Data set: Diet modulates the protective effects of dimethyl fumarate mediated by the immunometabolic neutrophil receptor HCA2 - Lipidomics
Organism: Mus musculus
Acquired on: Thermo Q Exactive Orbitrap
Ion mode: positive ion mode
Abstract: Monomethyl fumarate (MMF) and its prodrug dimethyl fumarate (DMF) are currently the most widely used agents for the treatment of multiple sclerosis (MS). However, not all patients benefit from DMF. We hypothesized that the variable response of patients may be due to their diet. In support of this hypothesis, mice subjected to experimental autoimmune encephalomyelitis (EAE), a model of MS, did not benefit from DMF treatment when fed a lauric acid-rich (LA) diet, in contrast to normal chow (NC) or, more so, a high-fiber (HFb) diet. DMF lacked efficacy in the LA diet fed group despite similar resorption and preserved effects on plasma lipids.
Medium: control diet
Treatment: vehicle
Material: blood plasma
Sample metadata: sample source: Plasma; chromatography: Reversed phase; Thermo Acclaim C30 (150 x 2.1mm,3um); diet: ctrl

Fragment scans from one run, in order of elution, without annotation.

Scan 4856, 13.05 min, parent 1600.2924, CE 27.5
184.074=1000; 146.982=325; 628.538=262; 627.535=215; 811.605=182; 752.530=168; 810.604=125; 751.529=124; 629.541=94; 605.553=92; 812.609=80; 606.556=68; 753.534=66; 185.077=52; 198.089=51; 607.558=35; 788.636=21

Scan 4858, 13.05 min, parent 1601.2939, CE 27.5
184.074=1000; 146.982=248; 628.538=182; 752.530=130; 185.077=121; 627.539=120; 811.608=107; 812.608=91; 751.526=89; 753.536=76; 629.542=76; 810.601=61; 606.556=42; 1170.340=40; 607.566=39; 650.585=37; 198.089=34; 365.091=32; 125.000=32; 358.058=26; 279.315=23; 173.588=22

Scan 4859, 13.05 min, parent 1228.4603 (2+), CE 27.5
650.588=1000; 774.578=764; 651.593=582; 775.583=567; 833.649=491; 834.663=272; 810.608=260; 627.536=202; 751.525=116; 583.502=101; 2116.926=93; 2385.235=92; 628.538=89; 519.200=76; 452.563=66; 311.270=64; 230.342=64; 179.269=53

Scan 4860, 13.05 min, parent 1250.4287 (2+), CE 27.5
810.600=1000; 650.586=788; 774.580=720; 751.530=603; 627.534=580; 833.656=396; 811.606=332; 651.586=329; 605.553=199; 628.540=193; 752.531=176; 834.662=136; 775.589=122; 2212.163=104; 1712.904=96; 1519.090=90; 418.550=81; 323.838=75; 173.561=68; 172.240=66; 235.783=63; 274.171=62

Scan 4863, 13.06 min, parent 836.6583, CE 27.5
184.074=1000; 146.982=948; 86.097=456; 653.584=266; 91.954=156; 777.559=134; 631.567=120; 91.948=107; 652.594=103; 185.077=61; 617.920=49; 315.336=47; 533.822=44; 95.086=43; 395.809=39

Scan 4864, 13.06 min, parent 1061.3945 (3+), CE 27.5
309.279=1000; 310.282=242; 3099.444=65; 506.652=56; 2226.736=53; 1286.099=47; 514.867=47; 582.738=44; 1336.737=43; 406.044=43; 464.941=38; 350.395=35; 260.619=32; 268.686=30; 273.176=29; 246.050=29; 291.784=29; 219.618=27

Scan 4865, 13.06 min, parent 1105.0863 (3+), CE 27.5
309.280=1000; 310.281=155; 833.657=130; 774.573=122; 3006.715=120; 1673.690=85; 938.915=80; 467.836=76; 229.689=67; 263.755=55; 293.156=55

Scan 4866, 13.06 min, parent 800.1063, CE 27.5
184.074=1000; 91.948=47; 91.954=46; 309.280=37; 89.060=36; 185.078=30; 86.097=29; 132.901=23; 388.779=22

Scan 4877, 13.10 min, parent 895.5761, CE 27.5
146.982=1000; 627.534=735; 751.531=421; 86.097=368; 810.603=363; 605.549=341; 91.949=337; 91.955=106; 453.705=102; 166.130=91; 87.946=79; 95.968=74; 114.099=71

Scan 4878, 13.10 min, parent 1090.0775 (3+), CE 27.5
309.279=1000; 310.284=187; 810.605=56; 837.974=44; 829.181=43; 1030.222=40; 464.481=36; 310.314=31; 300.776=31; 226.845=27

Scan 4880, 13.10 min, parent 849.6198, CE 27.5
184.074=1000; 146.982=314; 86.097=300; 162.956=200; 91.949=162; 666.552=156; 91.954=147; 185.077=142; 219.007=80; 138.138=75; 846.867=74; 178.905=70

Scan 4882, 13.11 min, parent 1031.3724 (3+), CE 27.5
309.280=1000; 810.606=183; 310.284=155; 627.536=85; 1834.887=82; 1684.079=79; 307.264=65; 315.888=58; 235.000=49; 295.261=48; 225.841=44

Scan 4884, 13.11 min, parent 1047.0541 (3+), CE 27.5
309.279=1000; 310.283=243; 1588.878=75; 607.429=70; 407.734=61; 559.550=54; 304.369=50; 287.252=44; 225.860=43

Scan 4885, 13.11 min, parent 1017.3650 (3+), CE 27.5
309.280=1000; 310.283=222; 1950.960=131; 1789.552=129; 1702.902=125; 881.476=118; 1567.851=117; 256.726=86; 528.836=81; 231.132=67

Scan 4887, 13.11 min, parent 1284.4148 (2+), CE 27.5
810.601=1000; 650.591=609; 751.526=583; 774.578=553; 627.534=452; 775.579=397; 2240.149=346; 811.603=334; 1932.408=324; 2025.921=308; 1061.039=266; 1291.821=254; 500.536=248; 293.577=230; 223.938=219; 315.009=209; 277.767=207; 223.097=181

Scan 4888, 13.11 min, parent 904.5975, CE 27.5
146.982=1000; 653.548=907; 91.953=618; 86.097=390; 777.548=251; 309.278=234; 836.605=230; 266.081=212; 398.107=200; 550.559=197; 182.872=185; 300.204=180

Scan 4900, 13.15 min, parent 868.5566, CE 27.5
146.982=1000; 627.539=645; 751.523=473; 91.949=389; 810.599=365; 86.097=315; 605.551=268; 184.074=179; 91.955=153; 864.776=142; 379.202=130; 480.848=128; 269.033=126; 626.459=125; 517.517=119; 443.083=110; 71.885=106

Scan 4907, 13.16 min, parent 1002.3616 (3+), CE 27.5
309.280=1000; 310.284=212; 2006.278=130; 875.876=115; 553.935=107; 618.516=106; 349.660=98; 535.263=97; 307.359=83; 225.188=78; 227.933=76

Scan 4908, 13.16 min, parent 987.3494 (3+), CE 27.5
309.279=1000; 1441.162=157; 1308.970=150; 344.459=110; 310.284=107

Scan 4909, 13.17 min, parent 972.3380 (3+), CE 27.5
309.279=1000; 836.621=668; 777.543=400; 653.553=293; 1596.779=262; 310.284=221; 418.165=183

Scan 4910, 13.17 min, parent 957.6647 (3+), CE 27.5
309.279=1000; 2756.183=290; 496.368=201; 261.249=185; 301.977=174

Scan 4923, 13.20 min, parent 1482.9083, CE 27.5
204.088=1000; 262.254=590; 186.077=308; 318.312=236; 144.066=188; 146.982=177; 374.283=176; 288.021=165; 245.973=165; 541.470=162

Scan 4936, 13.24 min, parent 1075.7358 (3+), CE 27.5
309.279=1000; 310.282=148; 2064.844=66; 2590.198=56; 2011.479=56; 2532.355=50; 810.602=50; 1124.749=42; 337.148=36

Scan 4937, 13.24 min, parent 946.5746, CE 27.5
146.982=1000; 627.536=564; 751.531=371; 86.097=281; 810.591=250; 91.953=222; 605.548=201; 309.280=117; 214.948=86; 423.937=86; 256.096=84

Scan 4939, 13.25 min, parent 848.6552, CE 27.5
184.074=1000; 91.953=168; 146.982=151; 86.097=103; 665.547=76; 641.571=36; 89.060=35; 575.506=34; 185.075=34; 723.981=34; 597.487=33; 533.071=33; 88.003=31; 312.257=30; 362.011=29; 550.056=29; 112.016=28; 259.770=27; 70.083=26

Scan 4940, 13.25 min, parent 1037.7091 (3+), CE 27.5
309.279=1000; 833.656=688; 774.581=572; 283.263=412; 650.593=344; 1597.773=261; 2283.961=248; 1017.195=237; 1286.920=230; 1291.112=194; 525.044=188; 461.761=182; 520.277=177; 329.860=136; 372.514=136; 284.193=131; 221.133=129; 300.262=127; 218.006=117; 229.913=108

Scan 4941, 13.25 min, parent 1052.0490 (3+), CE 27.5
309.279=1000; 283.264=320; 1135.680=259; 707.360=216; 430.688=215; 680.734=212; 322.320=209; 253.986=192; 225.664=145

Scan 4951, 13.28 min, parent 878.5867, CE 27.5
146.982=1000; 627.535=675; 751.526=383; 86.097=286; 605.553=263; 810.600=246; 91.951=79; 467.254=36; 95.086=32; 436.407=29; 810.356=28; 743.246=27; 460.926=26; 228.760=26; 147.063=26; 71.086=24; 89.060=23

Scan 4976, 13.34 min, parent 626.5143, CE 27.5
91.951=1000; 262.253=447; 323.155=222; 383.759=222; 313.930=195; 80.095=165

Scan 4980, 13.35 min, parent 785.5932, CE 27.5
184.074=1000; 86.097=36

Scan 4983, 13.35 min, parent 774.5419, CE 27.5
184.074=1000; 774.542=406; 91.950=163; 167.981=104; 185.077=93; 384.422=58; 185.990=57; 499.034=50; 464.257=49; 525.266=48; 83.010=48; 75.920=42

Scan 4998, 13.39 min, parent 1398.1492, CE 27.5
146.982=1000; 627.532=835; 751.521=602; 810.596=488; 605.550=306; 1225.661=242; 696.159=212; 465.569=189; 101.991=163

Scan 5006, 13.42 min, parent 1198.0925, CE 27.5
610.542=1000; 91.951=35; 611.543=33; 609.535=27

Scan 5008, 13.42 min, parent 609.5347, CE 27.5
609.536=1000; 91.950=167; 452.454=38; 316.045=35; 223.919=34; 391.864=34; 272.111=33

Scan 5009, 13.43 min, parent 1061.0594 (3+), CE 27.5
309.280=1000; 310.283=123; 2690.227=61; 2255.062=59; 2231.112=53; 703.903=44; 439.312=37

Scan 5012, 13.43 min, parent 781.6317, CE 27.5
184.074=1000; 91.952=130; 146.983=130; 185.079=112; 86.097=99; 779.815=51; 274.702=41; 77.908=38

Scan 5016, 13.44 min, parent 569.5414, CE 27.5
95.086=1000; 569.539=997; 81.070=766; 57.070=648; 109.102=481; 71.086=474; 354.332=470; 67.055=454; 85.102=426; 511.374=423; 91.950=420; 137.941=413; 387.474=381; 271.288=364; 83.086=351; 113.888=349; 247.314=345; 188.012=344; 129.924=343; 69.070=328; 61.049=303

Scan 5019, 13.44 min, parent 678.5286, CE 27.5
91.952=1000; 129.120=298; 79.022=292; 328.155=278; 91.947=258; 116.135=249

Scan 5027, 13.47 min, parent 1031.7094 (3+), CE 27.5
309.279=1000; 310.284=141; 2201.812=60; 1662.388=48; 580.038=42

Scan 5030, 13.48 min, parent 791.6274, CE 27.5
184.074=1000; 264.270=832; 265.273=546; 185.078=264; 186.078=226; 91.951=120; 252.270=105; 262.254=102; 282.281=78; 86.097=64; 263.257=60; 253.271=55; 283.286=44; 264.226=39; 714.717=30; 365.809=29; 238.028=28; 143.932=27

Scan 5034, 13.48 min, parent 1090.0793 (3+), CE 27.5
309.279=1000; 310.283=298; 702.604=138; 1307.628=131; 777.215=123; 377.609=93; 287.797=91; 240.535=82

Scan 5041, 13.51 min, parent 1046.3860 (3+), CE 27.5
309.279=1000; 310.283=136; 2162.263=51; 2473.107=44; 268.404=27

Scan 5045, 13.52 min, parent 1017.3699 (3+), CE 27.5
309.280=1000; 310.282=183; 2066.413=60; 1434.927=55; 421.543=40; 290.288=36

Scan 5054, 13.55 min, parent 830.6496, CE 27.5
830.651=1000; 91.954=25; 184.075=25; 130.824=10; 649.404=9; 159.109=9; 175.936=8; 277.799=8; 524.048=8

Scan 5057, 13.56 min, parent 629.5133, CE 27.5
264.270=1000; 629.509=822; 265.273=641; 91.954=315; 91.948=307; 263.256=233; 262.252=168; 527.593=155; 193.876=145; 473.321=141; 265.777=124; 371.890=123; 78.986=103; 56.932=98

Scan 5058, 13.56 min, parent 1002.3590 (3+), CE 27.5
309.279=1000; 310.282=133; 307.262=84; 1910.192=78; 418.404=57; 411.675=56; 331.320=52; 220.835=47; 216.803=45; 230.069=44

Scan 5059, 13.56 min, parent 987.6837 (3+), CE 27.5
309.280=1000; 310.282=198; 367.214=97; 299.898=82; 221.841=70

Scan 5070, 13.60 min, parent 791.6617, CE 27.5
184.074=1000; 264.270=507; 185.078=318; 265.273=308; 186.078=233; 262.254=215; 91.952=103; 263.258=97; 249.870=53; 280.266=53; 410.449=50; 663.738=48; 282.280=47; 200.911=47; 86.097=46; 93.063=44; 170.072=44; 56.895=34

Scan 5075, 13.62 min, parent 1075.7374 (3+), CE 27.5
309.279=1000; 310.284=142; 1071.371=129; 1865.956=128; 1740.450=126; 535.529=108; 364.980=89; 336.928=89

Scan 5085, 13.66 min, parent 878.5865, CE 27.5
146.982=1000; 627.537=512; 605.553=388; 810.590=371; 751.522=293; 86.097=282; 91.949=260; 91.955=213; 309.278=138; 550.820=128; 493.567=122; 224.076=115; 646.248=111; 256.886=109; 219.865=102; 346.122=101; 81.030=99; 135.897=99; 95.095=93; 94.865=85

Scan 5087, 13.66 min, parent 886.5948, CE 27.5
222.015=1000; 91.954=252; 91.948=234; 120.967=229; 71.086=108; 190.963=100; 115.117=91; 81.907=78

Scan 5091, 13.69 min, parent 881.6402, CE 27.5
91.954=1000; 91.948=662; 736.928=498; 250.795=482; 211.079=451; 747.859=450

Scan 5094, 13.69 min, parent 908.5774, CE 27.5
908.577=1000; 91.951=632; 309.278=195; 568.250=143; 89.060=139; 243.997=131; 230.035=131; 184.154=128; 735.838=127; 224.781=115; 204.013=114; 90.881=106

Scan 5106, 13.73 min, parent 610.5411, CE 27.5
610.545=1000; 91.953=468; 455.937=167; 314.843=161; 104.018=151; 104.117=148; 284.192=146; 107.993=133

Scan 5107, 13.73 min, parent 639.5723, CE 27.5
91.952=1000; 81.070=583; 79.054=470; 67.054=466; 97.065=452; 513.431=398; 150.138=367; 216.251=361; 443.990=348; 95.086=346; 358.077=343; 553.724=333; 335.330=331; 85.101=318; 398.919=299; 91.054=294; 65.983=291; 61.987=275; 57.899=260

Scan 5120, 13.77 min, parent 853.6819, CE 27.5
670.613=1000; 184.074=650; 91.953=365; 86.097=266; 794.605=201; 146.982=197; 185.077=136; 91.947=120; 648.623=108; 758.769=100; 243.230=92; 722.326=91; 790.895=89; 89.906=79; 78.952=73

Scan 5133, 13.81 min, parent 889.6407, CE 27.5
638.586=1000; 762.582=523; 86.097=285; 91.952=215; 146.982=192; 821.646=146; 706.592=69; 479.899=65; 736.464=61; 881.811=61; 70.953=57; 309.279=56; 343.015=55; 474.298=55; 113.075=49; 153.838=48

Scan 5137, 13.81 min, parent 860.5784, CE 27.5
222.014=1000; 91.953=338; 120.967=206; 146.983=181; 677.549=155; 124.037=113; 277.797=111; 655.775=111; 600.392=97; 183.805=90; 63.029=89; 161.158=87; 148.163=85; 66.044=79; 89.060=79; 85.997=72

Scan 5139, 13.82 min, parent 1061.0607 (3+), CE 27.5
309.279=1000; 2950.875=176; 2933.993=153; 1564.684=128; 310.285=127; 715.211=107; 281.195=101; 281.231=99; 339.653=97; 287.079=97; 410.763=97; 427.511=90; 294.019=83; 269.008=79

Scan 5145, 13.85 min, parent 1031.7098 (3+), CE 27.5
309.279=1000; 310.284=125; 3086.849=107; 2375.636=93; 1828.220=88; 219.696=83; 1049.947=81; 596.878=75; 605.063=71; 769.337=70; 589.494=69; 229.421=54
